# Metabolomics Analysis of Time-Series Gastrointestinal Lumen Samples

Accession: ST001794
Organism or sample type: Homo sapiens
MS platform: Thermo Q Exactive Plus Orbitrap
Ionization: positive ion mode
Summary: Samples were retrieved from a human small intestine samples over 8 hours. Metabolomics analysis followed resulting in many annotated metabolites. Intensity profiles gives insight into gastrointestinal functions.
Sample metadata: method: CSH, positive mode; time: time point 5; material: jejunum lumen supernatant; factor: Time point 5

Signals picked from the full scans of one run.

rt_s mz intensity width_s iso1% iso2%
298 183.1358 1.8e5 5 - -
298 183.1407 1.2e5 6 - -
298 214.0311 6.1e5 9 - -
298 214.1507 4.4e5 3 - -
298 142.0043 3.8e5 18 - -
298 158.0199 1.1e5 5 - -
298 552.5007 1.1e5 2 - -
298 196.1213 1.0e5 9 - -
299 214.0365 3.6e5 6 - -
299 180.1026 1.6e5 4 - -
299 574.4834 1.3e5 2 - -
299 608.8789 1.0e5 5 - -
299 449.3395 2.3e5 4 40 -
299 603.4075 2.2e5 2 - -
299 225.1968 1.5e5 6 - -
299 167.1549 1.4e5 8 - -
299 890.5157 1.4e5 2 - -
299 770.5119 1.3e5 3 - -
299 626.4836 1.2e5 2 - -
300 822.5265 6.2e5 5 44 8
300 598.4528 1.2e5 3 - -
300 812.4973 1.2e5 3 - -
300 198.2370 1.0e5 11 - -
301 214.1468 6.4e5 11 14 -
301 779.5465 3.4e5 4 112 -
301 580.4957 1.6e5 3 - -
301 198.1968 1.4e5 4 - -
301 930.5000 1.3e5 4 - -
301 430.2450 1.0e5 7 - -
301 535.4372 3.3e5 3 19 -
302 826.6113 2.9e5 4 57 -
302 838.5496 2.0e5 4 114 -
302 138.0919 1.1e5 5 - -
302 131.1629 6.0e5 8 - -
302 674.5387 3.0e5 4 41 -
302 840.6257 2.6e5 5 75 -
302 213.2285 1.6e5 4 - -
302 214.9574 1.6e5 15 - -
302 873.0442 1.3e5 3 - -
302 866.5234 1.3e5 3 52 -
302 218.0852 1.3e5 4 - -
303 1564.1357 7.1e5 3 82 29
303 214.0329 6.6e5 28 - -
303 195.8902 6.6e5 4 - -
303 793.5624 6.1e5 4 101 -
303 862.5122 5.5e5 4 55 40
303 705.5926 5.0e5 3 37 -
303 940.5304 5.0e5 4 48 -
303 1195.3373 4.4e5 3 126 -
303 195.8960 4.2e5 3 - -
303 889.5317 3.1e5 3 - -
303 906.5355 2.2e5 2 87 -
303 201.1352 2.0e5 3 - -
303 768.5554 1.7e5 1 - -
303 868.5280 1.6e5 2 - -
303 935.5171 1.6e5 3 - -
303 904.0296 1.6e5 3 - -
303 1184.3456 1.4e5 3 104 -
303 901.5216 1.3e5 3 - -
303 196.1462 9.8e4 4 - -
303 418.3693 5.1e5 4 24 -
303 463.4278 2.9e5 3 - -
303 818.0640 2.0e5 2 - -
304 435.3234 2.9e5 4 - -
304 1008.5170 1.5e5 3 - -
304 429.2418 3.3e5 7 - -
304 362.9275 2.4e5 2 - -
304 796.5849 9.8e4 6 - -
305 820.5880 2.9e5 3 - -
305 898.5565 2.5e5 3 48 -
305 258.0986 1.9e5 4 - -
305 216.9235 1.6e5 2 - -
305 1563.1215 1.6e5 4 - -
305 792.5550 4.9e5 5 123 -
305 186.2224 1.3e5 18 - -
305 302.1419 1.2e5 2 - -
306 916.5292 2.5e5 2 - -
306 840.5131 1.5e5 1 - -
306 796.5289 6.0e5 6 59 -
306 838.5129 3.5e5 2 - -
306 771.5713 2.9e5 3 - -
306 1606.1037 2.0e5 3 - -
306 821.5898 1.8e5 2 - -
306 195.1353 1.8e5 5 - -
306 803.6121 1.6e5 5 - -
307 1159.3359 7.1e5 4 144 -
307 720.5567 4.1e5 4 - -
307 759.9638 3.2e5 4 - -
307 764.3706 2.8e5 3 - -
307 757.0568 2.6e5 3 116 -
307 815.0509 2.4e5 4 - -
307 214.1142 1.3e5 4 - -
307 214.1450 5.8e5 3 - -
307 749.0753 5.7e5 4 51 -
307 1173.8442 4.3e5 4 - -
307 1518.6313 3.8e5 4 178 -
307 1148.3438 3.3e5 2 133 -
307 1193.3300 2.7e5 2 120 -
307 190.1461 2.1e5 4 - -
307 1174.3471 1.3e5 4 - -
307 834.6053 1.1e5 6 - -
308 1538.6191 3.1e5 3 - -
308 125.0002 3.0e5 4 - -
308 717.2433 1.8e5 4 - -
308 1149.8474 1.3e5 4 - -
308 1172.8407 3.6e5 5 126 -
308 1128.3577 2.4e5 3 - -
308 179.3999 6.1e5 5 - -
308 1140.3523 4.8e5 4 - -
308 1434.1770 4.2e5 3 72 -
308 1541.1309 3.3e5 5 - -
308 1497.6400 3.2e5 3 - -
308 179.6506 2.8e5 4 - -
308 717.9561 1.4e5 3 - -
309 1118.3577 6.1e5 4 159 -
309 749.5750 4.9e5 4 - -
309 802.6085 4.3e5 3 - -
309 179.6457 4.1e5 4 - -
309 304.1737 2.9e5 3 - -
309 718.5223 2.8e5 3 - -
309 791.0506 1.0e5 5 - -
309 197.1682 9.8e4 13 - -
309 214.1495 7.4e5 9 - -
309 740.0759 5.5e5 4 - -
309 916.5292 2.8e5 2 - -
309 216.0799 1.3e5 4 - -
309 1458.1665 1.0e5 2 - -
310 1152.3543 5.8e5 3 93 -
310 1456.1614 4.8e5 2 - -
310 1565.1322 4.5e5 2 56 -
310 820.5879 3.9e5 5 - -
310 1543.1530 3.5e5 3 - -
310 721.6060 3.1e5 3 - -
310 756.5548 2.8e5 7 - -
310 1119.8639 2.6e5 2 - -
310 1097.8680 2.5e5 2 95 -
310 774.0726 2.4e5 4 - -
310 304.1825 3.6e5 5 - -
310 816.6262 2.6e5 5 - -
310 1564.1320 2.1e5 2 - -
311 828.0529 1.7e5 2 - -
311 793.5623 3.6e5 3 130 -
311 159.0272 1.4e5 7 - -
311 842.6424 1.3e5 2 - -
312 196.1434 2.3e5 5 - -
312 865.5294 1.6e5 4 - -
312 822.5444 2.5e5 3 61 52
312 876.5610 1.6e5 4 - -
312 801.5486 1.4e5 4 - -
312 807.0705 1.4e5 3 - -
312 943.5436 1.3e5 5 - -
312 413.3790 1.1e5 3 - -
312 135.1020 7.3e5 32 - -
312 658.5431 1.3e5 3 - -
313 214.0612 1.7e5 7 - -
313 214.1164 1.6e5 3 - -
313 214.1451 4.5e5 3 - -
313 720.5564 3.4e5 5 52 -
314 435.3233 5.0e5 20 - -
314 449.3391 2.3e5 19 24 -
314 624.4199 1.5e5 4 - -
314 635.4668 1.5e5 2 - -
314 217.1058 1.1e5 5 - -
314 685.4825 1.1e5 2 - -
314 694.4988 3.9e5 3 64 -
314 708.5145 3.7e5 3 61 -
314 607.3934 2.9e5 3 50 -
314 586.4411 2.3e5 3 43 -
314 629.3760 2.2e5 2 - -
314 673.5461 2.2e5 4 45 -
314 294.9402 1.3e5 5 - -
314 124.0874 1.1e5 2 - -
314 278.8944 1.0e5 4 - -
315 652.4520 3.8e5 3 49 -
315 687.5613 1.9e5 3 58 -
315 631.4985 1.3e5 2 - -
315 509.5062 1.2e5 3 - -
315 196.1620 1.1e5 3 - -
315 366.3743 1.0e5 4 - -
316 831.5734 1.2e5 4 - -
316 214.1221 1.2e5 5 - -
317 214.1459 5.6e5 1 - -
317 196.1788 1.5e5 21 - -
317 865.5316 1.5e5 4 - -
317 186.2224 1.2e5 10 - -
317 768.5544 4.0e5 4 - -
317 196.1434 2.9e5 4 - -
317 943.5485 1.4e5 3 - -
317 866.5311 1.3e5 2 - -
317 196.2193 1.0e5 3 - -
318 214.0747 4.5e5 11 - -
318 822.5440 2.5e5 4 75 -
318 196.1492 1.7e5 4 - -
318 214.0289 2.6e5 3 - -
318 864.5293 2.1e5 5 - -
318 196.3943 1.5e5 4 - -
318 422.3281 1.5e5 7 - -
318 842.6418 1.3e5 3 - -
318 720.5807 1.2e5 2 - -
318 1010.5335 1.0e5 3 - -
